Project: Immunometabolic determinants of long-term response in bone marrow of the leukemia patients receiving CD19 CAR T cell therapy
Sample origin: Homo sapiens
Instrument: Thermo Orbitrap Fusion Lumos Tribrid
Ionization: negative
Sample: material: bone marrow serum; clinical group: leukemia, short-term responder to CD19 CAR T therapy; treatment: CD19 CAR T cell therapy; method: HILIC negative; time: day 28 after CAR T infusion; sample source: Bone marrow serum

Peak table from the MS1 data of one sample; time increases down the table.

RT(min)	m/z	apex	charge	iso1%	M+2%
5.16	271.9993	2.4e5	-	-	-
5.17	74.0328	6.8e4	-	-	-
5.18	178.2958	1.3e5	-	-	-
5.18	407.1691	1.2e5	-	-	-
5.19	154.0986	2.4e5	-	-	-
5.20	95.0251	9.2e5	-	-	-
5.23	106.0410	8.6e5	1	7	-
5.23	504.3100	8.1e5	1	30	-
5.23	121.0295	5.1e5	-	-	-
5.23	524.2787	2.1e5	1	38	-
5.23	537.3314	1.1e5	-	-	-
5.23	342.9676	7.7e4	-	-	-
5.23	287.9791	6.9e4	-	-	-
5.24	509.2887	1.9e5	1	27	-
5.25	553.3347	2.1e5	-	-	-
5.25	279.6142	1.9e5	2	36	-
5.27	225.1860	2.4e5	-	-	-
5.27	137.0356	1.3e5	-	-	-
5.28	311.1403	8.8e5	1	16	-
5.28	500.2788	7.9e5	1	27	-
5.28	552.3313	6.8e5	-	-	-
5.28	479.2976	2.6e5	-	-	-
5.28	787.5983	2.0e5	1	50	-
5.28	467.1539	1.6e5	-	-	-
5.28	507.2732	1.1e5	-	-	-
5.28	789.6122	8.8e4	-	-	-
5.28	416.1565	7.4e4	-	-	-
5.29	687.5455	1.3e5	1	34	-
5.29	329.1906	9.9e4	-	-	-
5.29	288.0087	8.6e4	-	-	-
5.30	761.5820	1.0e6	1	50	11
5.31	759.5669	7.6e5	1	40	-
5.31	157.0619	7.5e5	1	7	-
5.31	177.1285	1.4e5	-	-	-
5.31	540.3678	1.2e5	1	37	-
5.31	223.1703	1.2e5	-	-	-
5.31	685.5302	9.4e4	-	-	-
5.31	747.5669	6.8e4	1	51	-
5.31	197.0680	7.7e5	1	8	-
5.31	526.3155	4.4e5	1	27	-
5.31	94.9950	8.7e4	-	-	-
5.32	733.5515	2.3e5	1	50	-
5.32	328.2318	8.6e4	-	-	-
5.33	731.5360	1.1e5	-	-	-
5.34	147.0663	2.9e5	-	-	-
5.35	199.1704	1.3e5	-	-	-
5.35	566.3832	9.4e4	-	-	-
5.35	173.1183	7.7e4	-	-	-
5.35	411.2027	7.5e4	-	-	-
5.36	452.2787	1.1e6	1	23	3
5.37	226.0567	2.4e5	-	-	-
5.37	197.1547	1.6e5	-	-	-
5.37	285.1261	1.4e5	-	-	-
5.37	262.9864	1.2e5	-	-	-
5.37	465.2860	7.6e4	-	-	-
5.38	122.0840	4.1e5	-	-	-
5.38	172.9579	1.9e5	-	-	-
5.38	310.1159	9.7e4	-	-	-
5.38	283.0686	8.4e4	-	-	-
5.38	173.0455	8.0e4	-	-	-
5.39	474.2630	9.2e4	-	-	-
5.40	538.3519	6.7e5	1	27	-
5.40	464.3150	3.0e5	1	26	-
5.40	300.2005	1.2e5	-	-	-
5.41	327.1298	3.1e5	1	20	-
5.41	450.2627	2.3e5	1	26	-
5.41	457.2448	1.6e5	-	-	-
5.41	248.0800	1.6e5	-	-	-
5.41	281.1242	7.5e4	-	-	-
5.41	227.0924	7.3e4	-	-	-
5.42	217.0424	1.1e6	1	16	-
5.42	335.1157	4.9e5	1	15	-
5.42	251.0772	3.9e5	-	-	-
5.42	447.3332	3.5e5	1	23	-
5.42	157.0367	3.4e5	-	-	-
5.42	206.0670	3.4e5	-	-	-
5.42	334.1193	1.2e5	-	-	-
5.42	245.1031	1.2e5	-	-	-
5.42	327.1450	1.1e5	-	-	-
5.42	369.1556	1.0e5	-	-	-
5.42	186.0409	9.3e4	-	-	-
5.42	286.1525	9.0e4	-	-	-
5.42	330.0262	7.3e4	-	-	-
5.42	499.1848	7.2e4	-	-	-
5.42	257.1759	7.0e4	-	-	-
5.43	207.0856	6.3e5	1	11	-
5.43	206.0822	4.9e5	-	-	-
5.43	117.0557	4.1e5	-	-	-
5.43	277.1557	2.4e5	-	-	-
5.43	209.0666	2.0e5	-	-	-
5.43	419.3019	1.6e5	-	-	-
5.43	253.0930	1.4e5	-	-	-
5.43	215.0925	1.3e5	-	-	-
5.43	608.3942	1.2e5	-	-	-
5.43	449.2549	1.0e5	-	-	-
5.43	285.0981	7.4e4	-	-	-
5.44	630.3780	9.7e4	-	-	-
5.44	295.1034	8.1e4	-	-	-
5.45	626.3476	3.5e5	1	39	-
5.45	628.3627	2.2e5	1	32	-
5.46	528.3101	6.8e5	1	31	-
5.46	236.0929	2.8e5	-	-	-
5.46	154.0371	1.7e5	-	-	-
5.46	171.1390	1.4e5	-	-	-
5.46	193.0700	1.3e5	-	-	-
5.47	277.0540	9.5e5	1	12	-
5.47	530.3252	3.2e5	1	31	-
5.47	178.2955	2.4e5	-	-	-
5.47	259.1186	7.7e4	-	-	-
5.47	565.3627	7.5e4	-	-	-
5.48	124.1219	5.9e5	1	7	-
5.48	202.1085	2.3e5	-	-	-
5.48	143.0350	8.3e4	-	-	-
5.48	563.3467	8.1e4	-	-	-
5.48	88.0404	7.3e4	-	-	-
5.49	568.3623	7.1e5	1	27	-
5.49	481.2810	2.7e5	1	28	-
5.49	600.3315	2.0e5	1	34	-
5.49	494.3257	1.9e5	-	-	-
5.49	566.3466	1.5e5	1	37	-
5.49	287.9756	7.0e4	-	-	-
5.50	464.3150	7.6e5	-	-	-
5.50	497.1678	8.1e4	-	-	-
5.50	159.1027	8.0e4	-	-	-
5.50	169.1234	8.0e4	-	-	-
5.51	279.2329	8.8e5	1	20	-
5.51	462.2997	8.5e5	-	-	-
5.51	178.2978	5.7e5	-	-	-
5.51	172.0979	4.2e5	-	-	-
5.51	566.3832	4.1e5	1	36	-
5.51	119.0349	4.0e5	-	-	-
5.51	537.3315	3.8e5	1	29	-
5.51	495.2732	2.1e5	1	36	-
5.51	135.0121	2.1e5	-	-	-
5.51	78.9590	1.4e5	-	-	-
5.51	145.0506	1.4e5	-	-	-
5.51	138.5898	1.3e5	-	-	-
5.51	138.5864	1.3e5	-	-	-
5.51	116.0717	1.2e5	-	-	-
5.51	159.0663	1.2e5	-	-	-
5.51	389.2912	1.2e5	-	-	-
5.51	89.0268	1.1e5	-	-	-
5.51	224.0694	1.0e5	-	-	-
5.51	130.0873	9.7e4	-	-	-
5.51	568.3981	9.1e4	-	-	-
5.51	201.0769	9.0e4	-	-	-
5.51	187.1340	8.6e4	-	-	-
5.51	217.1082	8.5e4	-	-	-
5.51	295.2281	6.9e4	-	-	-
5.52	576.3312	4.1e5	1	28	-
5.52	598.3737	2.2e5	1	31	-
5.52	81.0458	2.2e5	-	-	-
5.52	530.3021	1.9e5	1	31	28
5.52	283.1034	1.8e5	-	-	-
5.52	636.3508	1.6e5	-	-	-
5.52	492.3467	1.6e5	-	-	-
5.52	98.0360	1.3e5	-	-	-
5.52	125.0356	1.2e5	-	-	-
5.52	257.2395	9.8e4	-	-	-
5.52	100.0040	9.2e4	-	-	-
5.52	261.1091	8.4e4	-	-	-
5.52	288.0029	8.2e4	-	-	-
5.53	397.2233	2.8e5	-	-	-
5.54	540.3676	8.7e5	1	31	-
5.54	540.3313	7.3e5	1	26	-
5.54	466.3308	3.5e5	1	30	-
5.54	466.2944	2.9e5	-	-	-
5.55	570.3416	1.9e5	1	29	-
5.55	213.0171	9.3e4	-	-	-
5.55	215.0327	8.3e4	-	-	-
5.55	487.3282	6.8e4	-	-	-
5.56	214.0217	2.4e5	-	-	-
5.56	275.0092	9.7e4	-	-	-
5.56	296.0998	7.8e4	-	-	-
5.57	526.2939	7.9e5	1	30	-
5.57	108.0203	2.6e5	-	-	-
5.57	159.9392	2.3e5	-	-	-
5.57	288.0087	7.1e4	-	-	-
5.58	73.0296	1.1e6	-	-	-
5.58	250.9514	6.1e5	1	8	-
5.58	265.0190	4.9e5	1	10	-
5.58	152.0232	2.7e5	-	-	-
5.58	160.9356	1.5e5	-	-	-
5.58	303.2330	1.5e5	-	-	-
5.58	156.9446	8.9e4	-	-	-
5.58	407.1691	7.9e4	-	-	-
5.58	380.0066	7.6e4	-	-	-
5.59	134.8946	2.0e5	-	-	-
5.60	498.2631	3.3e5	-	-	-
5.61	558.2819	1.5e5	-	-	-
5.62	583.2570	4.1e5	1	40	9
5.62	226.9785	6.9e4	-	-	-
5.62	165.0920	6.8e4	-	-	-
5.62	474.2630	3.7e5	1	27	-
5.62	143.1077	8.4e4	-	-	-
5.63	450.2630	8.9e5	1	23	-
5.63	305.0127	1.2e5	-	-	-
5.64	117.9286	3.2e5	-	-	-
5.64	181.0507	2.3e5	-	-	-
5.64	320.1140	9.0e4	-	-	-
